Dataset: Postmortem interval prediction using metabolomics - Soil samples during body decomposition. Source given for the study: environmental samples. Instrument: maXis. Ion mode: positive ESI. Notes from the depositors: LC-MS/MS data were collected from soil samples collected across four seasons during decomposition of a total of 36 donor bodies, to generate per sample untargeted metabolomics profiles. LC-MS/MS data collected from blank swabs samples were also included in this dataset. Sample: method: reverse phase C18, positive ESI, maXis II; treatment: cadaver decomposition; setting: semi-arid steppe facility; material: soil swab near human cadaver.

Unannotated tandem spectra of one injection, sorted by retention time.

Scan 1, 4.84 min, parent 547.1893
++++ [over 60%]: m/z 337.1058
++ [5 to 25%]: m/z 107.0893, 133.0907, 233.0823, 337.0004, 337.0299, 338.0992, 466.2269, 545.2828, 545.3411

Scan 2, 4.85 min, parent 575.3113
++++ [over 60%]: m/z 227.1291, 337.1035, 365.1345, 387.2004, 401.2224
+++ [25 to 60%]: m/z 213.1093, 261.1129, 366.1389, 539.2844, 557.3053

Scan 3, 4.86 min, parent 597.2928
++++ [over 60%]: m/z 597.2902
++ [5 to 25%]: m/z 211.0883, 227.1288, 337.1142, 409.1762, 423.2193, 577.3198, 595.3099, 595.3632
+ [up to 5%]: m/z 385.2006

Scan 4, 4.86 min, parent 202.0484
++++ [over 60%]: m/z 202.0490
++ [5 to 25%]: m/z 173.1380

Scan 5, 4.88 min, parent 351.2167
++++ [over 60%]: m/z 351.2175
++ [5 to 25%]: m/z 187.1326, 189.1159, 207.1004, 217.1601, 236.1198, 297.2207, 315.1864, 349.1714, 349.2122

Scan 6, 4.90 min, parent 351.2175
++++ [over 60%]: m/z 351.2129
++ [5 to 25%]: m/z 149.0536, 153.0977, 189.0523, 205.0821, 225.1131, 267.1319, 289.1619, 349.1572, 349.2099

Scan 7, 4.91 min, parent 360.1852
++++ [over 60%]: m/z 163.0746
++ [5 to 25%]: m/z 105.0359, 134.0948, 161.0950, 164.0769, 175.0888, 186.1089, 190.1112, 341.1662, 341.2018

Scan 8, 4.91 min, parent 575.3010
++++ [over 60%]: m/z 337.1035, 365.1389
+++ [25 to 60%]: m/z 261.1076, 366.1417
++ [5 to 25%]: m/z 125.1022, 189.1155, 227.1287, 262.1143, 338.0990, 573.3198

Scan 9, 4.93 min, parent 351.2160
++++ [over 60%]: m/z 351.2178
+++ [25 to 60%]: m/z 349.1885
++ [5 to 25%]: m/z 135.0842, 199.0733, 237.0975, 253.0577, 281.1746, 319.1496, 332.2818, 349.1357

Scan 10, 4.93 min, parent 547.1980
++++ [over 60%]: m/z 337.1040
++ [5 to 25%]: m/z 170.1026, 193.1311, 233.0740, 295.1277, 338.0928, 363.2076, 365.1623, 545.2874, 545.3427

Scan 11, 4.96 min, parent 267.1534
++++ [over 60%]: m/z 267.1555
+++ [25 to 60%]: m/z 177.0755, 191.1109
++ [5 to 25%]: m/z 95.0860, 109.0682, 110.1012, 113.0627, 249.1420, 265.1388, 265.1727

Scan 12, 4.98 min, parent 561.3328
++++ [over 60%]: m/z 227.1184, 337.1028, 543.3571, 559.3486
+++ [25 to 60%]: m/z 189.1084, 261.2143, 306.1555, 367.2487, 373.2254, 543.2905

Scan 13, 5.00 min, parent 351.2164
++++ [over 60%]: m/z 97.0873, 349.1888
+++ [25 to 60%]: m/z 95.0066, 167.0368, 180.0603, 221.1440, 233.0425, 281.1739, 335.1823, 349.2311

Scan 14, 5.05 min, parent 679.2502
++++ [over 60%]: m/z 337.1046, 365.1342
++ [5 to 25%]: m/z 338.0959, 366.1411, 367.1404
+ [up to 5%]: m/z 335.2022, 339.0921, 363.1656, 365.1987, 367.2171

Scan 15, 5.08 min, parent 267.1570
++++ [over 60%]: m/z 267.1593
++ [5 to 25%]: m/z 107.0837, 123.0751, 139.0790, 141.1276, 177.1312, 192.0853, 213.1061, 248.0114, 251.1873

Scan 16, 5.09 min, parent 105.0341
++++ [over 60%]: m/z 105.0342
++ [5 to 25%]: m/z 105.0726

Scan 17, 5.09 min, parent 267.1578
++++ [over 60%]: m/z 267.1594
++ [5 to 25%]: m/z 151.0858, 151.1591, 164.0717, 207.1307, 207.1752, 219.0916, 249.1387, 249.1602, 249.2041

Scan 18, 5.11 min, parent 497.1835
++++ [over 60%]: m/z 277.0683, 337.1085, 381.0948, 495.2710
+++ [25 to 60%]: m/z 251.1096, 251.1385, 261.0953, 313.0890, 319.2035, 375.1515

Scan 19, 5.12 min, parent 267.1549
++++ [over 60%]: m/z 267.1583
++ [5 to 25%]: m/z 105.0397, 169.0704, 183.0832, 233.1243, 249.1481, 249.1760, 250.1481, 251.1314, 265.1811

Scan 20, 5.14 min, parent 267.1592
++++ [over 60%]: m/z 85.0563, 160.9880, 215.1761, 233.1538, 247.1626, 249.1499, 249.1748, 257.0735, 265.0031
+++ [25 to 60%]: m/z 215.0140

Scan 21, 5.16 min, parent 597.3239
++++ [over 60%]: m/z 595.3516
+++ [25 to 60%]: m/z 337.1068, 437.1733, 595.2884
++ [5 to 25%]: m/z 111.1173, 124.0490, 177.0939, 211.0905, 283.1561, 594.3074

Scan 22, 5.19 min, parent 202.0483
++++ [over 60%]: m/z 106.0434, 167.1116, 169.0059
+++ [25 to 60%]: m/z 136.8914

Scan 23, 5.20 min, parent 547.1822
++++ [over 60%]: m/z 337.1054
+++ [25 to 60%]: m/z 338.1116
++ [5 to 25%]: m/z 93.0729, 169.0779, 233.0832, 337.0367, 385.2497, 429.2649, 545.3133, 545.3646

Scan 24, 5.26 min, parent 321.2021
++++ [over 60%]: m/z 321.2033
++ [5 to 25%]: m/z 95.0526, 169.0994, 192.0931, 193.0890, 202.1003, 203.1017, 230.1197, 263.0811, 281.1237

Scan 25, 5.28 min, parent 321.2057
++++ [over 60%]: m/z 321.2017
+++ [25 to 60%]: m/z 176.0779
++ [5 to 25%]: m/z 93.0687, 154.9433, 159.0424, 277.1419, 279.1635, 287.1709, 292.2381, 303.1840

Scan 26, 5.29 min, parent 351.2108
++++ [over 60%]: m/z 351.2120
+++ [25 to 60%]: m/z 349.2037
++ [5 to 25%]: m/z 102.0760, 125.0895, 251.1255, 281.1836, 295.1461, 305.2256, 308.1933, 313.2202

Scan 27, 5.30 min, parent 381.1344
++++ [over 60%]: m/z 177.0797, 379.2112
+++ [25 to 60%]: m/z 182.1302, 224.2099, 233.1553, 250.0422, 340.1452, 347.1802, 364.2668, 379.2445

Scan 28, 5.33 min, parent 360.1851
++++ [over 60%]: m/z 163.0762
++ [5 to 25%]: m/z 86.0520, 105.0338, 163.0405, 164.0748, 171.0986, 179.0659, 201.1530, 343.1517, 343.2107

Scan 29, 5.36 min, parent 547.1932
++++ [over 60%]: m/z 337.1064
++ [5 to 25%]: m/z 81.0727, 233.0783, 338.0829, 338.1127, 545.2589, 545.3187, 545.3508
+ [up to 5%]: m/z 227.1054, 275.1035

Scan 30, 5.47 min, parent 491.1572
++++ [over 60%]: m/z 149.0572, 475.1100
+++ [25 to 60%]: m/z 149.1137, 311.1826, 334.1045, 345.0699, 363.6893, 371.0938, 472.3551, 489.3239

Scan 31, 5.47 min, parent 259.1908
++++ [over 60%]: m/z 189.1125
+++ [25 to 60%]: m/z 97.1010, 189.0725
++ [5 to 25%]: m/z 143.1088, 171.0812, 177.1566, 189.2336

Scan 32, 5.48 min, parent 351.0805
++++ [over 60%]: m/z 351.0759
+++ [25 to 60%]: m/z 349.1800, 349.2320
++ [5 to 25%]: m/z 149.0577, 177.1692, 243.2217, 275.1695, 333.2592, 340.7051, 349.1502

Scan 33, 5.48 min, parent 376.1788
++++ [over 60%]: m/z 149.0622
++ [5 to 25%]: m/z 95.0498, 138.1078, 155.1477, 180.0738, 201.1255, 201.1558, 287.0712, 305.2204, 335.1526

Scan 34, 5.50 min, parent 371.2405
++++ [over 60%]: m/z 371.2396
++ [5 to 25%]: m/z 97.0943, 114.0517, 171.1059, 189.1101, 227.1292, 235.1543, 245.0589, 355.2409, 369.2479

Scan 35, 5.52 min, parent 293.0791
++++ [over 60%]: m/z 293.0806
++ [5 to 25%]: m/z 105.0364, 109.0898, 133.0979, 151.1052, 165.1018, 173.1637, 195.1193, 277.1915, 291.1176

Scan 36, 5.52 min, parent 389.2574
++++ [over 60%]: m/z 371.2460
+++ [25 to 60%]: m/z 201.1481, 227.1237, 245.1466
++ [5 to 25%]: m/z 97.1033, 125.0971, 228.1401, 245.1228, 372.2479, 387.2250

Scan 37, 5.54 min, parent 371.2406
++++ [over 60%]: m/z 371.2396
+++ [25 to 60%]: m/z 254.2507, 355.2871, 369.2657
++ [5 to 25%]: m/z 143.0995, 167.0748, 185.1146, 312.1990, 369.1066, 369.2317

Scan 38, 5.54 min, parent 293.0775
++++ [over 60%]: m/z 293.0780
++ [5 to 25%]: m/z 99.0765, 165.1048, 169.1029, 209.0977, 275.1056, 275.1830, 277.2245, 291.1915, 291.2298

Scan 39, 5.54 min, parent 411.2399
++++ [over 60%]: m/z 411.2381
++ [5 to 25%]: m/z 189.1131, 222.1921, 227.1726, 273.1067, 344.3033, 353.1573, 361.1893, 365.2419, 393.3208

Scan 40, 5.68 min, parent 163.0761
++++ [over 60%]: m/z 163.0776
+++ [25 to 60%]: m/z 105.0347
++ [5 to 25%]: m/z 100.5039

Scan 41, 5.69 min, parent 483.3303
++++ [over 60%]: m/z 465.3091
+++ [25 to 60%]: m/z 429.2903, 466.2956, 481.1538, 481.3266
++ [5 to 25%]: m/z 123.0833, 141.0970, 154.0343, 383.6582, 447.3228

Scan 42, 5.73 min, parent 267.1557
++++ [over 60%]: m/z 267.1540
++ [5 to 25%]: m/z 99.0404, 111.0782, 153.1290, 165.1566, 223.2221, 249.1518, 250.1544, 251.1994, 257.0858

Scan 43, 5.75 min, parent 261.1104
++++ [over 60%]: m/z 99.0791, 168.0704
+++ [25 to 60%]: m/z 259.2776
++ [5 to 25%]: m/z 210.0526, 245.1296

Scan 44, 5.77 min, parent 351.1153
++++ [over 60%]: m/z 351.1152
++ [5 to 25%]: m/z 123.0786, 177.0912, 181.0800, 181.1178, 245.1888, 266.2221, 277.2227, 349.1595, 349.1983

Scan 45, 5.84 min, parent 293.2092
++++ [over 60%]: m/z 293.2058
++ [5 to 25%]: m/z 171.1060, 181.0669, 189.1209, 207.1290, 239.2347, 256.2398, 275.2028, 277.2215, 291.1915

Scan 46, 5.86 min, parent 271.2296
++++ [over 60%]: m/z 271.2265
+++ [25 to 60%]: m/z 95.0847
++ [5 to 25%]: m/z 111.0791, 115.0752, 120.0911, 123.1221, 125.1280, 135.1204, 143.0538, 235.2125

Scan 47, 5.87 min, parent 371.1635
++++ [over 60%]: m/z 93.0720, 184.9893, 305.2470, 323.1888, 353.2707, 369.1932
+++ [25 to 60%]: m/z 165.0356, 231.0580, 319.2325, 328.1416

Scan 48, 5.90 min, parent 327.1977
++++ [over 60%]: m/z 327.1952
+++ [25 to 60%]: m/z 91.0575, 171.0138, 185.0249, 291.2167, 310.1679
++ [5 to 25%]: m/z 120.0564, 269.1076, 307.1775, 310.2683

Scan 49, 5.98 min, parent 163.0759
++++ [over 60%]: m/z 163.0777
++ [5 to 25%]: m/z 105.0353, 106.0419
+ [up to 5%]: m/z 105.0070

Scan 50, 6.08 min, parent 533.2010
++++ [over 60%]: m/z 163.0761, 362.1250, 503.1351
+++ [25 to 60%]: m/z 105.0336, 399.1068
++ [5 to 25%]: m/z 160.9863, 164.0756, 504.1415, 521.1339, 521.1525

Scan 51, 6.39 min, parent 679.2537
++++ [over 60%]: m/z 365.1353
+++ [25 to 60%]: m/z 337.1047, 366.1422
++ [5 to 25%]: m/z 338.1015, 379.1535, 380.1428, 677.4490
+ [up to 5%]: m/z 133.0870, 319.2187, 379.2922

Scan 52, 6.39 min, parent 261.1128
++++ [over 60%]: m/z 261.1117
++ [5 to 25%]: m/z 91.0544, 93.0654, 183.0882, 185.1481
+ [up to 5%]: m/z 95.0850, 135.1166, 244.2115

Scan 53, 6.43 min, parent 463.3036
++++ [over 60%]: m/z 463.3021
++ [5 to 25%]: m/z 89.0527, 133.0856, 177.1040, 283.1777
+ [up to 5%]: m/z 195.1162, 245.2123, 315.2831, 425.3408, 459.2826

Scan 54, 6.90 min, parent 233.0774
++++ [over 60%]: m/z 192.0852, 215.1744
+++ [25 to 60%]: m/z 156.2763

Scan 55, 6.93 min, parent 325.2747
++++ [over 60%]: m/z 307.2597
+++ [25 to 60%]: m/z 121.0986, 186.2280
++ [5 to 25%]: m/z 93.0715, 109.1068, 193.1499, 198.1147, 198.1533, 308.2687, 323.2021

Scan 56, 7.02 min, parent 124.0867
++++ [over 60%]: m/z 124.0854
++ [5 to 25%]: m/z 123.0868, 124.0408

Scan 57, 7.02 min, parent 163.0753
++++ [over 60%]: m/z 163.0762
+++ [25 to 60%]: m/z 105.0343

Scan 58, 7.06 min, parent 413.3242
++++ [over 60%]: m/z 413.3242
++ [5 to 25%]: m/z 411.3573
+ [up to 5%]: m/z 97.1036, 123.1215, 141.0934, 181.0867, 205.1693, 209.1874, 271.2090, 385.3422

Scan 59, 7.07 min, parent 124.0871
++++ [over 60%]: m/z 124.0854
++ [5 to 25%]: m/z 123.0594, 123.0863, 124.0393, 124.0568

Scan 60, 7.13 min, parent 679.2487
++++ [over 60%]: m/z 365.1352
+++ [25 to 60%]: m/z 337.1056
++ [5 to 25%]: m/z 338.1066, 366.1409, 677.4332, 677.4753
+ [up to 5%]: m/z 365.0518, 367.1359, 676.5106, 677.3486

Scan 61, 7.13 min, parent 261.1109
++++ [over 60%]: m/z 167.0726, 225.1555, 227.1688
+++ [25 to 60%]: m/z 258.9724

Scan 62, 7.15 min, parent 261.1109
++++ [over 60%]: m/z 261.1090
++ [5 to 25%]: m/z 233.1641

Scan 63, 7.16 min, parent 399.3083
++++ [over 60%]: m/z 399.3044
++ [5 to 25%]: m/z 97.1037, 137.0373, 179.1516, 215.1814, 238.1587, 243.2137, 379.2954, 380.3427, 382.3798

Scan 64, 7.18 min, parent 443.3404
++++ [over 60%]: m/z 131.0863, 213.1529, 273.1866, 425.3392, 427.3497, 441.2458, 441.3308
+++ [25 to 60%]: m/z 159.1131, 201.1773, 407.3159

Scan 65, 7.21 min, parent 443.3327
++++ [over 60%]: m/z 443.3358
++ [5 to 25%]: m/z 163.0890, 169.1023, 189.1305, 425.3494, 426.3359, 427.3264, 427.3636, 441.2997, 441.3414

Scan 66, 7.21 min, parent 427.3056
++++ [over 60%]: m/z 427.3064
++ [5 to 25%]: m/z 179.1142, 219.1246, 265.2631, 273.2132, 381.3032, 393.2891, 409.3495, 411.3699, 425.3029

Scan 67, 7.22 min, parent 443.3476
++++ [over 60%]: m/z 199.1368, 233.0785, 423.3443, 427.3277, 427.3563, 441.3167, 441.3985
+++ [25 to 60%]: m/z 177.1158, 425.3256, 425.3502

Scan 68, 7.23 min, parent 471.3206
++++ [over 60%]: m/z 411.3284
+++ [25 to 60%]: m/z 95.0840, 223.1693, 327.2661, 370.3214, 409.3400, 451.3244, 453.3465, 455.3233, 469.3461

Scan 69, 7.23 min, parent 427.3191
++++ [over 60%]: m/z 427.3174
++ [5 to 25%]: m/z 197.1196, 227.1838, 339.2755, 381.3240, 391.3343, 393.3474, 409.3309, 411.3550, 425.3325

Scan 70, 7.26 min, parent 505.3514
++++ [over 60%]: m/z 505.3489
++ [5 to 25%]: m/z 233.1115, 502.3803, 503.3508
+ [up to 5%]: m/z 110.0630, 207.1056, 377.1737, 427.3382, 447.2725, 503.3858

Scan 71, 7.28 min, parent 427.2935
++++ [over 60%]: m/z 425.3456
+++ [25 to 60%]: m/z 124.1218, 175.1540, 233.2273, 235.1500, 245.1888, 265.2493, 269.1938, 411.3481, 411.3741

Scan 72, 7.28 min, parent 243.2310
++++ [over 60%]: m/z 243.2273
++ [5 to 25%]: m/z 107.0040, 109.1015, 223.1964, 225.2315
+ [up to 5%]: m/z 89.0610

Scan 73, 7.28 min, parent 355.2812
++++ [over 60%]: m/z 355.2821
++ [5 to 25%]: m/z 139.1138, 194.2039, 247.1956, 250.7352, 331.3083, 332.3027, 333.3013, 339.2013, 339.2270

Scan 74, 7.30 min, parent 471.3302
++++ [over 60%]: m/z 471.3343
++ [5 to 25%]: m/z 107.0874, 171.0947, 175.0758, 299.2328, 452.3263, 453.3358, 455.3380, 469.3237, 469.3584

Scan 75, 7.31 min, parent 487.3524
++++ [over 60%]: m/z 449.2997, 485.3028, 485.3455
+++ [25 to 60%]: m/z 107.0836, 124.0818, 213.1294, 239.1351, 328.3221, 403.2805, 469.3396

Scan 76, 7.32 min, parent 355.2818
++++ [over 60%]: m/z 355.2821
++ [5 to 25%]: m/z 77.0071, 101.0428, 177.1472, 179.1844, 251.2044, 313.2950, 331.3052, 332.2925, 337.2967

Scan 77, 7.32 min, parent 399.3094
++++ [over 60%]: m/z 399.3062
++ [5 to 25%]: m/z 189.1588, 208.1038, 215.1873, 227.1783, 229.1989, 257.2414, 382.3216, 383.3232, 397.3310

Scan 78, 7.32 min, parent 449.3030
++++ [over 60%]: m/z 449.3089
+++ [25 to 60%]: m/z 447.3168
++ [5 to 25%]: m/z 197.1333, 317.2448, 413.3538, 428.3649, 429.2874, 431.3514, 435.3655, 447.3571

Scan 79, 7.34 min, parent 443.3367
++++ [over 60%]: m/z 443.3315
+++ [25 to 60%]: m/z 441.3306
++ [5 to 25%]: m/z 185.1303, 295.2333, 297.2218, 378.3536, 399.3228, 441.2646, 441.3057, 441.3752

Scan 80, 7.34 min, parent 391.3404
++++ [over 60%]: m/z 85.1027, 195.1286, 389.2376
+++ [25 to 60%]: m/z 121.0710, 149.0264, 179.1000, 195.0957, 257.1960, 304.2502, 377.3493

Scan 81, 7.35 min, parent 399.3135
++++ [over 60%]: m/z 397.3292
+++ [25 to 60%]: m/z 90.0579, 115.0828, 123.1200, 137.0658, 271.2360, 341.2480, 355.3244, 379.2999, 379.3444

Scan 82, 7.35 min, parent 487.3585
++++ [over 60%]: m/z 487.3595
+++ [25 to 60%]: m/z 469.3400, 471.3536, 484.3995, 485.3288, 485.3690
++ [5 to 25%]: m/z 185.1053, 195.1061, 213.1246, 485.2895

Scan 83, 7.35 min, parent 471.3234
++++ [over 60%]: m/z 471.3227
++ [5 to 25%]: m/z 95.0873, 189.1122, 207.1264, 227.1200, 453.3240, 453.3560, 469.3365, 469.4054, 469.4462

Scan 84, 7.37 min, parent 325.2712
++++ [over 60%]: m/z 325.2683
++ [5 to 25%]: m/z 85.1040, 111.1210, 139.1054, 177.1699, 199.1572, 241.2259, 249.2419, 265.2575, 291.2743

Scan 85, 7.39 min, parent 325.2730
++++ [over 60%]: m/z 325.2693
++ [5 to 25%]: m/z 97.0688, 97.1004, 123.1129, 161.0130, 163.1157, 197.0135, 205.1882, 305.2809, 308.2125

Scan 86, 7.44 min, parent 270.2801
++++ [over 60%]: m/z 270.2829
++ [5 to 25%]: m/z 102.0901, 128.0505, 137.1248, 185.1609, 200.2059, 229.2290, 233.2247, 251.2150, 251.2463

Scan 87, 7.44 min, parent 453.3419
++++ [over 60%]: m/z 340.2697, 453.3353
+++ [25 to 60%]: m/z 189.1658, 278.2246, 341.2784, 380.1570, 386.3553, 418.3271, 451.3077, 451.3369

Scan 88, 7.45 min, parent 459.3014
++++ [over 60%]: m/z 199.0255, 329.1594, 457.3504
+++ [25 to 60%]: m/z 273.1009, 441.3201, 443.3373, 457.2916
++ [5 to 25%]: m/z 385.1950, 439.3656, 442.3474

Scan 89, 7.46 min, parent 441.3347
++++ [over 60%]: m/z 441.3382
+++ [25 to 60%]: m/z 121.1014, 177.1549, 201.1653, 205.1867, 233.1927, 423.3158, 424.3224, 439.3205
++ [5 to 25%]: m/z 171.1071

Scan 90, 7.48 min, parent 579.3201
++++ [over 60%]: m/z 262.9937, 579.3242
+++ [25 to 60%]: m/z 180.9845, 234.9961, 319.0608, 449.2013, 505.2581, 577.4067
++ [5 to 25%]: m/z 244.9703, 577.3589

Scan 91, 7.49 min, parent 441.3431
++++ [over 60%]: m/z 441.3392
+++ [25 to 60%]: m/z 95.0886, 159.1147, 177.1620, 203.1781, 217.1939, 219.1721, 327.2754, 423.3157, 423.3734

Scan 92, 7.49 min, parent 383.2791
++++ [over 60%]: m/z 100.0446, 100.0687, 109.0634, 159.1180, 165.1650, 184.1402, 257.1846, 381.1519, 381.3295, 381.3587

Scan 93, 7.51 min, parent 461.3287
++++ [over 60%]: m/z 443.3116
+++ [25 to 60%]: m/z 215.1238, 285.2494, 295.2313, 415.3106, 427.3460, 444.3190, 459.3532
++ [5 to 25%]: m/z 135.1153, 445.3400

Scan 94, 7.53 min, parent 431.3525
++++ [over 60%]: m/z 429.3706
+++ [25 to 60%]: m/z 411.3591
++ [5 to 25%]: m/z 109.1057, 175.1079, 393.3485, 395.3303, 412.3622, 413.3794, 429.2342, 429.3011

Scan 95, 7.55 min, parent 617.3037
++++ [over 60%]: m/z 617.3046
+++ [25 to 60%]: m/z 269.1364, 615.3990
++ [5 to 25%]: m/z 133.0849, 260.0363, 275.0329, 315.0943, 337.1014, 389.1599, 390.1723

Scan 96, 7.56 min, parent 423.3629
++++ [over 60%]: m/z 163.1481, 175.1514, 239.1615, 405.3425, 405.3667, 421.2683, 421.3602
+++ [25 to 60%]: m/z 173.1315, 219.2048, 267.1530

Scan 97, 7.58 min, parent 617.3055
++++ [over 60%]: m/z 617.3041
+++ [25 to 60%]: m/z 615.4246
++ [5 to 25%]: m/z 269.1258, 315.0782, 317.1583, 337.0479, 337.1077, 426.3075, 615.3552, 615.4663

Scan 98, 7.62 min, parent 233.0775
++++ [over 60%]: m/z 233.0804
++ [5 to 25%]: m/z 188.0827

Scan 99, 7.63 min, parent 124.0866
++++ [over 60%]: m/z 124.0882
+ [up to 5%]: m/z 121.8930

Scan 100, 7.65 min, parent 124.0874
++++ [over 60%]: m/z 124.0893
+++ [25 to 60%]: m/z 124.0641
+ [up to 5%]: m/z 124.4379
